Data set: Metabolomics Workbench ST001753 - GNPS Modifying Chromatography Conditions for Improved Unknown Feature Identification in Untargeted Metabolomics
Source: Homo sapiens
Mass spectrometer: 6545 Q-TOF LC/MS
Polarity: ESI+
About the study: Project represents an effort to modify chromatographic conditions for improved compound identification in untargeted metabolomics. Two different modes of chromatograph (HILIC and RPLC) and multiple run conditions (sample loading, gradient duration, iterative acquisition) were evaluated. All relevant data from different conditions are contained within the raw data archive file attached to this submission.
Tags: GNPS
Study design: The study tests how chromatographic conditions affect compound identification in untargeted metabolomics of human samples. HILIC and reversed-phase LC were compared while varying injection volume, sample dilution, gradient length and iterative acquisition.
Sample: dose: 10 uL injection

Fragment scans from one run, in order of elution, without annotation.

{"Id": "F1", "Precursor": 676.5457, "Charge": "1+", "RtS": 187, "msms": [[104.1032, 3], [184.0732, 100], [185.0764, 14], [186.0772, 2], [282.2697, 2], [658.5305, 2], [676.5474, 18]]}

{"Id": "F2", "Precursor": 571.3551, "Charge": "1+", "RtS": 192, "msms": [[45.0455, 10], [104.1067, 46], [105.1083, 10], [127.0045, 6], [177.1127, 10], [184.0726, 100], [185.0769, 18], [372.2311, 10], [507.3921, 12], [571.3573, 64]]}

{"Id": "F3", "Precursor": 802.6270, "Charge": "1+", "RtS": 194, "msms": [[86.0989, 3], [124.9966, 4], [163.1433, 2], [184.0734, 100], [185.0742, 13], [228.0798, 4], [744.5332, 3], [758.5600, 2], [784.5863, 33], [785.5909, 10]]}

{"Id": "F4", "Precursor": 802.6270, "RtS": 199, "msms": [[86.0971, 2], [105.1094, 2], [184.0736, 100], [185.0765, 13], [186.0763, 6], [386.2704, 2], [758.5663, 4], [759.5670, 2], [784.5822, 42], [785.5927, 8]]}

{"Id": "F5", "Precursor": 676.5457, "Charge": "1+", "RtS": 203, "msms": [[41.0382, 3], [86.0969, 2], [87.0989, 2], [98.9825, 5], [184.0728, 100], [185.0746, 15], [478.3259, 3], [504.3093, 2], [658.3975, 2], [676.5461, 24]]}

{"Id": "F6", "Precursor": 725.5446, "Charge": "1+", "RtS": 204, "msms": [[119.0833, 18], [337.2672, 19], [361.2718, 53], [362.2689, 24], [364.2611, 36], [365.2624, 18], [584.5085, 18], [585.5219, 40], [666.4771, 51], [725.5525, 100]]}

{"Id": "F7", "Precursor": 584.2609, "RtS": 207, "msms": [[89.0579, 3], [282.1126, 3], [285.1215, 14], [297.1197, 3], [299.1387, 100], [300.1415, 4], [566.3208, 3], [567.2262, 3], [568.2444, 20], [584.2604, 22]]}

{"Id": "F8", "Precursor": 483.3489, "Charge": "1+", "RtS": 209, "msms": [[85.1004, 4], [90.0604, 7], [104.1073, 100], [105.1085, 10], [137.0956, 5], [159.1180, 5], [184.0729, 39], [185.0730, 9], [284.1782, 11], [311.2572, 5]]}

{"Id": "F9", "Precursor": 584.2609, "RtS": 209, "msms": [[114.0659, 3], [285.1218, 16], [286.1336, 5], [287.1391, 3], [299.1377, 100], [300.1481, 5], [371.2201, 4], [566.3165, 3], [568.2419, 31], [584.2634, 24]]}

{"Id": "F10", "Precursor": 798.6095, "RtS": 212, "msms": [[167.0644, 1], [184.0732, 100], [185.0770, 8], [186.0771, 5], [520.3356, 1], [739.4554, 2], [780.5512, 25], [781.5579, 7], [798.6155, 63]]}

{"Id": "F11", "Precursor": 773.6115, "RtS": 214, "msms": [[60.0807, 2], [86.0973, 1], [184.0734, 100], [185.0770, 7], [254.0764, 1], [633.5195, 2], [755.5531, 1], [756.5557, 8], [773.6022, 34]]}

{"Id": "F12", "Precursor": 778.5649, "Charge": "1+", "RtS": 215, "msms": [[79.0529, 6], [101.0945, 7], [184.0739, 100], [206.0211, 5], [221.0850, 4], [371.1023, 8], [387.2882, 13], [392.2921, 8], [637.5444, 16], [638.5120, 5]]}

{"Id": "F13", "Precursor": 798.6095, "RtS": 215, "msms": [[86.0960, 5], [166.0595, 1], [184.0734, 100], [185.0760, 8], [186.0787, 6], [739.4552, 1], [780.5533, 22], [780.9401, 1], [781.5541, 6], [798.6202, 52]]}

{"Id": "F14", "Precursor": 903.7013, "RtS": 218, "msms": [[94.0640, 3], [137.1332, 7], [184.0740, 77], [185.0779, 33], [203.1291, 4], [627.5305, 7], [790.5479, 6], [790.6130, 12], [791.5569, 3], [903.6998, 100]]}

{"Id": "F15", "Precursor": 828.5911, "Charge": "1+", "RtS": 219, "msms": [[86.0977, 9], [184.0731, 100], [185.0791, 5], [414.2941, 3], [769.4680, 4], [784.5858, 6], [810.5397, 3], [810.6014, 12], [810.6846, 3], [811.5950, 6]]}

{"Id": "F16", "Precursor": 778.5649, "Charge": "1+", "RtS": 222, "msms": [[83.0842, 7], [93.0681, 5], [184.0726, 100], [356.0626, 6], [387.2868, 14], [389.2885, 5], [392.2957, 12], [637.5022, 5], [637.5504, 13], [719.4621, 5]]}

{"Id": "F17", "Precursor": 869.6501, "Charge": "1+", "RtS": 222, "msms": [[123.0796, 10], [184.0730, 66], [244.2115, 22], [756.5446, 20], [757.5544, 18], [810.5550, 8], [810.5952, 12], [811.6033, 100], [812.6165, 19], [869.6580, 17]]}

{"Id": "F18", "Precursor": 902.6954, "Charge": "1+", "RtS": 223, "msms": [[97.1002, 13], [184.0733, 63], [185.0772, 11], [286.2036, 14], [544.3294, 8], [590.0883, 8], [788.5950, 6], [789.6097, 21], [844.6064, 9], [902.7001, 100]]}

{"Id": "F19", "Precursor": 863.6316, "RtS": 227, "msms": [[86.0957, 8], [104.1067, 2], [114.0690, 5], [184.0733, 100], [502.3275, 7], [521.4996, 7], [603.5364, 8], [806.5743, 17], [845.6008, 4], [863.6321, 65]]}

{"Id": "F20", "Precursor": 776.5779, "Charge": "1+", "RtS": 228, "msms": [[44.0492, 8], [184.0729, 100], [185.0742, 6], [297.0802, 8], [372.0920, 6], [385.2728, 40], [386.2760, 14], [392.2915, 9], [635.5400, 12], [636.5424, 7]]}

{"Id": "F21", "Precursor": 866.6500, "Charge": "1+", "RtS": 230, "msms": [[44.0507, 9], [125.0004, 8], [184.0723, 92], [185.0739, 13], [780.5417, 9], [808.5840, 64], [809.5901, 32], [836.0302, 7], [849.6364, 8], [866.6627, 100]]}

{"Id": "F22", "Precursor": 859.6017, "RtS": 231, "msms": [[146.9792, 7], [184.0723, 100], [222.0862, 11], [492.4724, 6], [605.5260, 7], [703.4528, 6], [715.4990, 4], [745.5430, 4], [800.5219, 5], [859.6069, 74]]}

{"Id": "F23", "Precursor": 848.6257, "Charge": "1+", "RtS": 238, "msms": [[164.9536, 4], [184.0163, 4], [184.0728, 100], [284.3267, 6], [521.2507, 6], [564.7958, 5], [665.4807, 2], [703.4937, 3], [789.4860, 11], [830.5765, 6]]}

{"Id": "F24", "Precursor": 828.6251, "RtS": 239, "msms": [[184.0734, 100], [185.0767, 10], [228.0794, 3], [479.3183, 4], [645.4805, 5], [646.0630, 4], [674.5974, 3], [769.4747, 17], [770.6106, 4], [810.5851, 26]]}

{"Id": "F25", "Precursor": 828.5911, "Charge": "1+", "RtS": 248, "msms": [[86.0941, 3], [184.0736, 100], [185.0728, 13], [645.4846, 5], [769.4890, 3], [770.5861, 2], [784.5833, 4], [810.5993, 6], [811.5816, 2], [824.5536, 2]]}

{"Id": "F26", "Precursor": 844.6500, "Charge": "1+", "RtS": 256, "msms": [[71.0727, 9], [125.0005, 5], [184.0730, 47], [609.2307, 3], [682.6322, 10], [784.5836, 2], [785.5824, 4], [786.5974, 100], [787.6042, 35], [799.2177, 3]]}

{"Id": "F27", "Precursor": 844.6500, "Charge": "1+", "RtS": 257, "msms": [[184.0339, 5], [184.0727, 56], [732.5415, 2], [784.5741, 5], [786.6014, 100], [786.9866, 3], [787.6013, 26], [788.0298, 2], [792.6138, 2], [826.5499, 5]]}

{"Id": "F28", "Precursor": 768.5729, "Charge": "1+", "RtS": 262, "msms": [[80.9719, 2], [104.9662, 3], [124.9987, 2], [133.0843, 2], [184.0732, 100], [185.0774, 7], [341.3060, 2], [627.5360, 32], [628.5403, 5], [768.5744, 58]]}

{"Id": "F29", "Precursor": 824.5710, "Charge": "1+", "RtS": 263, "msms": [[86.0955, 4], [104.1041, 6], [162.9547, 12], [184.0731, 84], [765.4833, 16], [800.8141, 4], [806.5719, 37], [807.5182, 6], [807.5728, 21], [824.5623, 100]]}

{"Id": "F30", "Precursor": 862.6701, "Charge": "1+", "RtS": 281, "msms": [[60.0810, 4], [104.1070, 100], [105.1093, 14], [347.2229, 2], [506.3450, 3], [520.5122, 7], [526.1823, 2], [844.6166, 6], [845.6182, 4], [862.6683, 60]]}

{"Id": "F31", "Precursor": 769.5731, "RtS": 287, "msms": [[45.0333, 4], [105.1073, 6], [109.1032, 5], [184.0727, 100], [185.0755, 14], [628.5396, 38], [629.5462, 18], [727.4595, 6], [752.5095, 5], [769.5690, 49]]}

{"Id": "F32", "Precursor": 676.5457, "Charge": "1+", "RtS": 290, "msms": [[86.0961, 1], [98.9839, 1], [104.1057, 1], [125.0018, 2], [184.0732, 100], [185.0764, 13], [437.2477, 2], [658.5292, 1], [676.5454, 13]]}

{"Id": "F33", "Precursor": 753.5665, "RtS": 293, "msms": [[184.0728, 100], [307.2914, 17], [361.2781, 33], [362.2777, 65], [392.2922, 25], [393.2960, 26], [484.2857, 14], [612.5452, 18], [613.5400, 21], [694.5177, 18]]}

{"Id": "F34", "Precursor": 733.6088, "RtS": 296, "msms": [[184.0732, 100], [185.0765, 8], [186.0760, 2], [733.6142, 9]]}

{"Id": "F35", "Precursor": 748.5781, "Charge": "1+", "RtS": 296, "msms": [[86.0953, 9], [184.0728, 100], [185.0787, 10], [360.2619, 4], [364.2593, 14], [385.2717, 22], [386.2766, 15], [388.2613, 13], [508.2858, 8], [748.5853, 82]]}

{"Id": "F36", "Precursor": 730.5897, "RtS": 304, "msms": [[86.0965, 1], [184.0734, 100], [185.0759, 6], [712.5767, 1], [730.5865, 13]]}

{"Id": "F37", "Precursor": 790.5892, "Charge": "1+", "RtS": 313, "msms": [[86.0985, 12], [89.0576, 5], [138.0889, 6], [184.0734, 100], [185.0745, 23], [186.0770, 15], [649.5082, 7], [756.5615, 5], [772.5529, 8], [772.5911, 6]]}

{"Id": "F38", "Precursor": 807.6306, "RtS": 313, "msms": [[59.0614, 2], [85.0992, 3], [104.1083, 4], [184.0731, 100], [185.0776, 5], [311.2029, 1], [341.3436, 1], [748.5584, 4], [758.7431, 1], [807.6234, 17]]}

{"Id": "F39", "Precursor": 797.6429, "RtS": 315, "msms": [[184.0734, 76], [185.0736, 2], [779.5377, 11], [780.5535, 100], [797.6318, 8]]}

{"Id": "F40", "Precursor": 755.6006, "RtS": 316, "msms": [[75.0438, 5], [86.0963, 3], [97.0648, 3], [184.0741, 100], [185.0764, 3], [361.2697, 2], [420.3211, 4], [614.5482, 5], [615.5258, 3], [755.6017, 31]]}

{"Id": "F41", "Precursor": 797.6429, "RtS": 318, "msms": [[86.0960, 2], [162.9549, 1], [184.0734, 86], [185.0775, 3], [269.2152, 1], [541.5922, 2], [779.5383, 17], [780.5522, 100], [797.6345, 7]]}

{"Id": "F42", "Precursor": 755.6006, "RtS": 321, "msms": [[57.0711, 3], [76.0752, 3], [184.0728, 100], [337.2811, 3], [363.2866, 6], [419.3109, 3], [614.5542, 6], [615.5638, 3], [738.5676, 3], [755.5994, 11]]}

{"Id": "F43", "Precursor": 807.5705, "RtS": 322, "msms": [[60.0800, 4], [122.1037, 3], [184.0735, 100], [185.0739, 7], [186.0788, 5], [222.0872, 3], [340.2880, 3], [552.3423, 3], [748.5615, 2], [807.5717, 64]]}

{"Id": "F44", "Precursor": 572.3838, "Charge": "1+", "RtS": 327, "msms": [[104.1072, 89], [105.1099, 15], [123.0409, 7], [184.0736, 99], [479.3298, 24], [496.3401, 17], [497.3403, 100], [498.3480, 9], [514.3014, 6], [554.3577, 8]]}

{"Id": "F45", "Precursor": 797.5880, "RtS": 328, "msms": [[104.1087, 1], [164.0080, 1], [184.0732, 100], [185.0731, 2], [655.5742, 1], [779.5418, 10], [780.5521, 98], [781.4750, 1]]}

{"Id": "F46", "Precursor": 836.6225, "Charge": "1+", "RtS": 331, "msms": [[184.0731, 100], [185.0740, 5], [185.8206, 3], [651.5288, 3], [733.3857, 4], [761.5878, 19], [777.6016, 4], [778.5967, 4], [819.5322, 6], [836.6167, 50]]}

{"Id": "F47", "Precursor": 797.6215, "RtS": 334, "msms": [[77.0793, 2], [86.0954, 4], [184.0730, 100], [202.1611, 1], [350.3082, 2], [518.4812, 2], [716.1616, 1], [779.5386, 12], [780.5515, 73], [781.1570, 1]]}

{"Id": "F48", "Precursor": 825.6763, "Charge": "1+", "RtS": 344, "msms": [[76.0776, 13], [86.0979, 4], [87.0985, 8], [184.0740, 100], [578.5002, 9], [609.5075, 3], [807.5706, 16], [808.4738, 5], [808.5837, 40], [825.6852, 34]]}

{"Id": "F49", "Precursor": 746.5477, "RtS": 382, "msms": [[45.0446, 3], [133.0845, 6], [164.0104, 3], [184.0729, 100], [185.0742, 9], [386.2380, 10], [604.5350, 3], [605.5460, 40], [606.5444, 4], [703.4584, 6]]}

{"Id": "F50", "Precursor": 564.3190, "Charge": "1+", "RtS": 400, "msms": [[104.1065, 100], [113.0598, 12], [131.0817, 10], [133.0855, 12], [135.1147, 11], [171.1347, 17], [488.3110, 9], [505.2404, 10], [506.2307, 10], [564.3188, 12]]}

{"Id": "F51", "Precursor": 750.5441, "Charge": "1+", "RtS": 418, "msms": [[44.0499, 29], [57.0350, 29], [184.0743, 74], [361.2736, 81], [387.2873, 24], [388.2869, 21], [390.2710, 52], [392.2982, 30], [609.5234, 80], [750.5522, 100]]}

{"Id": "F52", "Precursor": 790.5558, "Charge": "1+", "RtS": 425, "msms": [[176.9944, 8], [184.0721, 100], [185.0793, 15], [186.0784, 15], [497.3142, 5], [572.3867, 9], [605.5444, 5], [649.5228, 21], [747.4837, 9], [772.5426, 5]]}

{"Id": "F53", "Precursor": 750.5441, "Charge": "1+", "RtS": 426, "msms": [[55.0173, 33], [184.0728, 80], [359.2583, 35], [361.2745, 61], [364.2620, 28], [387.2855, 79], [388.2866, 38], [390.2763, 38], [609.5195, 70], [750.5507, 100]]}

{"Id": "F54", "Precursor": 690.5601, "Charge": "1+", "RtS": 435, "msms": [[74.0700, 1], [184.0731, 100], [185.0764, 13], [186.0793, 2], [505.1504, 1], [575.4963, 1], [690.5634, 14]]}

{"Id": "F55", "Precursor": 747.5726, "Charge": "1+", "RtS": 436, "msms": [[57.0688, 3], [184.0733, 43], [185.0769, 7], [308.2954, 7], [309.2958, 3], [605.5475, 23], [606.4088, 4], [606.4987, 4], [606.5503, 100], [607.5455, 3]]}

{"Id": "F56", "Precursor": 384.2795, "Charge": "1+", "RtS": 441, "msms": [[85.0279, 64], [100.1083, 48], [121.0621, 59], [127.0756, 44], [135.1152, 41], [137.0935, 43], [164.1532, 34], [209.1333, 82], [220.1498, 44], [384.2759, 100]]}

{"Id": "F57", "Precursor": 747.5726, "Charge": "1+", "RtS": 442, "msms": [[133.0882, 5], [184.0728, 34], [185.0739, 5], [249.2556, 4], [364.2556, 8], [390.2732, 7], [482.3203, 4], [605.5464, 9], [606.5502, 100], [607.5541, 7]]}

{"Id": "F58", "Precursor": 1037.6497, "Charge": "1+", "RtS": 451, "msms": [[104.1034, 9], [184.0664, 8], [518.3090, 10], [542.3109, 6], [564.3194, 5], [600.4299, 7], [623.4395, 11], [725.5582, 11], [726.5325, 8], [1037.6509, 100]]}

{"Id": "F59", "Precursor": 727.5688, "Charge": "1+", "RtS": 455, "msms": [[86.0948, 5], [146.9833, 5], [184.0725, 100], [185.0738, 4], [392.2860, 5], [586.5298, 4], [667.4810, 7], [668.4934, 19], [709.5480, 4], [727.5664, 72]]}

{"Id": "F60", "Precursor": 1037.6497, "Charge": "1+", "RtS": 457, "msms": [[104.1049, 11], [494.3058, 5], [496.3222, 7], [518.3258, 16], [534.2941, 29], [542.3273, 49], [543.3191, 17], [725.5810, 14], [833.6428, 13], [1037.6495, 100]]}

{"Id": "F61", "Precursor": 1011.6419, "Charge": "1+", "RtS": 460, "msms": [[496.3372, 86], [517.5422, 8], [518.3149, 37], [543.4451, 14], [546.3503, 28], [562.3262, 50], [563.3164, 100]]}

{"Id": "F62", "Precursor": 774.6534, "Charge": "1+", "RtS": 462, "msms": [[111.0926, 1], [123.0785, 1], [184.0741, 100], [185.0787, 12], [385.2756, 3], [390.2776, 2], [676.1797, 1], [739.5493, 1], [756.5502, 1], [774.6537, 40]]}

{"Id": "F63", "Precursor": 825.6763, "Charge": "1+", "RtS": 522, "msms": [[121.0507, 14], [144.0606, 4], [184.0734, 100], [579.3246, 6], [679.9169, 4], [766.5601, 6], [767.5788, 7], [807.6352, 11], [808.5812, 20], [825.6725, 60]]}

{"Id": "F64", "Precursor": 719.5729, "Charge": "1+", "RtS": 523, "msms": [[104.1031, 4], [141.1609, 2], [184.0732, 100], [185.0749, 5], [463.3243, 2], [497.3217, 2], [516.4641, 3], [578.5175, 6], [701.5731, 6], [719.5708, 53]]}

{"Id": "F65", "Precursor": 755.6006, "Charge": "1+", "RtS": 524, "msms": [[155.0643, 6], [184.0727, 100], [189.1238, 8], [330.2813, 3], [495.4426, 3], [518.3190, 3], [584.2737, 2], [719.1750, 6], [737.5751, 8], [755.6050, 29]]}

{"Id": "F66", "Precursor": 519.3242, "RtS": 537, "msms": [[60.0813, 1], [86.0963, 5], [104.1071, 77], [105.1103, 1], [184.0735, 100], [258.1095, 1], [337.2733, 2], [460.2518, 2], [502.3297, 15], [519.3239, 3]]}

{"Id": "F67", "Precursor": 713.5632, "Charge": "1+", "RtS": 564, "msms": [[134.1126, 60], [184.0751, 65], [484.3444, 24], [503.2921, 10], [530.4315, 11], [649.4139, 33], [654.4332, 32], [654.4765, 100], [655.3587, 21], [696.4413, 33]]}

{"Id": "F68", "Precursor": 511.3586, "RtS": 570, "msms": [[89.0583, 21], [104.1063, 100], [105.1094, 15], [184.0734, 81], [185.0766, 23], [258.1064, 14], [327.1963, 11], [493.3502, 14], [494.3170, 21], [511.3561, 94]]}

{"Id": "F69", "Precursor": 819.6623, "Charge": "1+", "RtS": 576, "msms": [[157.1340, 30], [184.0721, 100], [185.0783, 26], [186.0786, 49], [187.0850, 17], [369.3640, 11], [519.2003, 9], [521.3463, 10], [761.5883, 39], [775.5854, 11]]}

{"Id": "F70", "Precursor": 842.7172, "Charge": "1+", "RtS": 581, "msms": [[43.0175, 5], [114.8672, 5], [144.0665, 5], [184.0733, 100], [185.0760, 13], [784.5825, 10], [785.5826, 10], [785.6479, 21], [824.6820, 4], [842.7121, 39]]}

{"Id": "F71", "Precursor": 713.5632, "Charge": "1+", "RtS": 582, "msms": [[59.0585, 55], [99.0822, 43], [113.0600, 81], [129.0527, 55], [184.0693, 100], [185.0710, 61], [290.2674, 97], [326.3091, 41], [375.2159, 42], [455.2758, 42]]}

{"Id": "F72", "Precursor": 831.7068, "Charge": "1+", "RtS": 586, "msms": [[184.0735, 100], [184.1273, 4], [185.0743, 40], [186.0820, 4], [228.0802, 14], [283.9958, 6], [772.5440, 6], [773.5506, 4], [821.6608, 4], [831.7147, 51]]}

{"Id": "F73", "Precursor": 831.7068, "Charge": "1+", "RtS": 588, "msms": [[86.0948, 5], [168.0981, 10], [184.0732, 100], [185.0732, 10], [186.0776, 18], [292.0077, 9], [556.2304, 6], [602.2914, 4], [773.6570, 9], [831.7089, 40]]}

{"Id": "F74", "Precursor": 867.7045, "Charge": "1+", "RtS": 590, "msms": [[184.0701, 53], [765.6819, 26], [805.6680, 16], [808.6113, 9], [809.5917, 34], [809.6510, 100], [810.6448, 21], [849.6824, 15], [852.0985, 10], [853.6523, 8]]}

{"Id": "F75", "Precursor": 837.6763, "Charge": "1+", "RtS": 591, "msms": [[59.0599, 5], [86.0952, 3], [184.0727, 74], [262.0434, 3], [577.5207, 2], [777.5999, 3], [778.6066, 11], [819.6534, 13], [820.6589, 5], [837.6780, 100]]}

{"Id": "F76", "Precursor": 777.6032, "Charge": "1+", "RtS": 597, "msms": [[113.1329, 12], [153.0917, 11], [184.0720, 100], [186.0431, 6], [233.1701, 9], [340.2996, 4], [392.2906, 5], [400.8391, 5], [457.8308, 6], [745.5094, 7]]}

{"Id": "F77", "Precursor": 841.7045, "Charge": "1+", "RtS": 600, "msms": [[59.0610, 7], [86.0949, 5], [184.0730, 100], [656.5612, 5], [765.5371, 4], [783.5863, 5], [783.6411, 17], [784.6412, 8], [823.6728, 10], [841.7004, 19]]}

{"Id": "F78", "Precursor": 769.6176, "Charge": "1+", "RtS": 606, "msms": [[45.0434, 8], [86.0968, 14], [162.9551, 14], [184.0724, 100], [628.5432, 7], [628.6009, 6], [693.1154, 8], [710.4859, 36], [711.4921, 16], [769.6146, 69]]}

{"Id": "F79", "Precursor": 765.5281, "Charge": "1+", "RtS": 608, "msms": [[102.0720, 28], [184.0744, 100], [215.1293, 25], [436.2784, 41], [461.2882, 21], [470.5707, 24], [478.2961, 24], [707.4662, 20], [708.3548, 30], [765.5259, 53]]}

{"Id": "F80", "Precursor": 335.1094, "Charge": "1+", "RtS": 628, "msms": [[67.0552, 15], [101.0555, 6], [112.8948, 100], [116.0766, 2], [147.1193, 12], [149.0952, 7], [205.1529, 8], [219.1657, 3], [293.1363, 16], [335.1044, 68]]}

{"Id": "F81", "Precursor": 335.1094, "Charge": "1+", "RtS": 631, "msms": [[97.0627, 6], [112.8956, 100], [121.0980, 3], [186.8298, 4], [257.1079, 9], [266.1723, 10], [335.1119, 16]]}

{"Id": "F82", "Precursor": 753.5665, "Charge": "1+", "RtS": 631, "msms": [[90.0897, 13], [184.0749, 44], [207.0993, 14], [334.6829, 17], [569.7136, 12], [570.5195, 14], [606.3005, 12], [694.4561, 29], [694.5063, 25], [753.5755, 100]]}

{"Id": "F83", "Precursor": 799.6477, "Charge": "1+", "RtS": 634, "msms": [[60.0818, 9], [184.0729, 100], [184.1228, 2], [185.0751, 3], [616.5210, 3], [713.5080, 2], [714.4821, 5], [740.5157, 11], [741.5294, 5], [742.5482, 3]]}

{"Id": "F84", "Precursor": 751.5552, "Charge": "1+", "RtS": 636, "msms": [[43.0408, 17], [105.1036, 23], [162.9551, 10], [184.0703, 6], [361.2737, 5], [476.2203, 16], [484.5491, 7], [693.4956, 18], [694.1368, 15], [751.5623, 100]]}

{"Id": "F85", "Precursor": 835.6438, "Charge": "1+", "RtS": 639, "msms": [[251.0367, 17], [340.6784, 61], [493.4716, 23], [511.1516, 30], [550.2849, 50], [550.3143, 15], [576.4919, 60], [682.4513, 72], [752.5733, 100], [767.5298, 48]]}

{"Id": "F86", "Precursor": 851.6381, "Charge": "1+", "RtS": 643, "msms": [[94.9273, 4], [290.8426, 4], [608.3884, 3], [668.5693, 2], [709.4669, 3], [767.5453, 57], [768.5539, 18], [768.9999, 3], [792.5649, 12], [851.6370, 100]]}

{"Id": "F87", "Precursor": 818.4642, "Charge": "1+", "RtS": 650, "msms": [[184.0686, 8], [186.0769, 12], [683.4520, 31], [684.4561, 9], [741.5240, 10], [742.5353, 100], [743.5188, 10], [743.9708, 6], [744.5305, 31], [818.4664, 21]]}

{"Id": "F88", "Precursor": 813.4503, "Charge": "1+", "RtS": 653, "msms": [[124.9960, 5], [184.0735, 100], [185.1313, 5], [395.4324, 5], [496.5647, 3], [562.3220, 6], [727.5254, 5], [729.5144, 8], [739.5128, 26], [740.5133, 9]]}

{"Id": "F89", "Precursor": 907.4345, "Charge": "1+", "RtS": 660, "msms": [[570.4968, 9], [739.5145, 100], [740.1931, 7], [740.4067, 11], [740.5134, 21], [743.5343, 6], [822.4861, 5], [823.5182, 13], [823.6069, 14], [824.6201, 10]]}

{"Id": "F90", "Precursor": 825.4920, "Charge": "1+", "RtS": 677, "msms": [[71.0689, 5], [86.0955, 6], [112.8941, 5], [184.0755, 10], [290.8423, 5], [682.4602, 7], [741.5294, 100], [742.5356, 21], [766.5459, 12], [770.5272, 6]]}

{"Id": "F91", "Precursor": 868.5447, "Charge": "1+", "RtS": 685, "msms": [[112.8919, 9], [280.8147, 51], [290.8462, 37], [448.7425, 25], [458.7712, 17], [532.7032, 100], [533.7005, 10], [542.7324, 15], [616.6652, 20], [690.5968, 11]]}

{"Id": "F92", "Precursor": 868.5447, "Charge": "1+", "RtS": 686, "msms": [[280.8160, 11], [290.8474, 21], [364.7815, 8], [374.8037, 4], [448.7404, 37], [458.7637, 11], [532.7017, 100], [542.7335, 6], [616.6628, 9], [700.6230, 5]]}

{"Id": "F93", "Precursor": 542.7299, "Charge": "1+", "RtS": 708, "msms": [[86.0948, 3], [104.1074, 100], [105.1089, 12], [122.9252, 17], [184.0734, 81], [185.0747, 3], [206.8854, 55], [290.8468, 15], [483.2529, 3], [524.3118, 3]]}

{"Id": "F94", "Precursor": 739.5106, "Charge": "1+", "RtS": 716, "msms": [[197.0790, 8], [496.4548, 4], [523.2231, 7], [564.3373, 3], [580.2783, 7], [582.2906, 100], [655.3096, 6], [680.4525, 4], [681.4588, 5], [739.5131, 44]]}

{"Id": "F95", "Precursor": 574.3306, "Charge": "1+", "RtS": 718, "msms": [[104.1062, 100], [112.8922, 8], [142.0248, 27], [246.7817, 16], [338.6848, 12], [373.2351, 14], [471.1528, 16], [515.2133, 8], [515.2465, 23], [574.3246, 61]]}

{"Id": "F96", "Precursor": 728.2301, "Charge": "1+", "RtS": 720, "msms": [[103.9321, 3], [104.1072, 25], [501.2422, 6], [558.2982, 26], [559.2933, 9], [560.3100, 100], [561.3201, 16], [564.4160, 3], [642.4215, 3], [645.2682, 4]]}

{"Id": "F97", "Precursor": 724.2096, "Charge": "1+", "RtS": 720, "msms": [[446.3491, 21], [524.6894, 16], [556.2266, 93], [556.2718, 39], [562.2982, 47], [562.3180, 37], [563.3572, 13], [564.3226, 100], [566.3078, 12], [707.4102, 10]]}

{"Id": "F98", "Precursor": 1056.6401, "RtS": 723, "msms": [[104.1072, 17], [534.2951, 78], [535.2975, 32], [536.2841, 6], [560.3120, 20], [561.3151, 11], [562.3249, 44], [566.3271, 4], [584.3063, 3], [1056.6406, 100]]}

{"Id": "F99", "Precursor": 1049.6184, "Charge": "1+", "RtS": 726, "msms": [[526.3707, 10], [532.2753, 49], [534.2970, 51], [536.2849, 53], [558.2842, 53], [558.3332, 7], [560.3117, 100], [560.3808, 5], [863.0988, 14], [938.9714, 26]]}

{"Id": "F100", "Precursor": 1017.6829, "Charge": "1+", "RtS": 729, "msms": [[104.1055, 4], [184.0715, 4], [496.3369, 11], [497.3426, 3], [521.3303, 2], [522.3554, 13], [534.2875, 6], [562.3230, 3], [585.3257, 2], [1017.6857, 100]]}
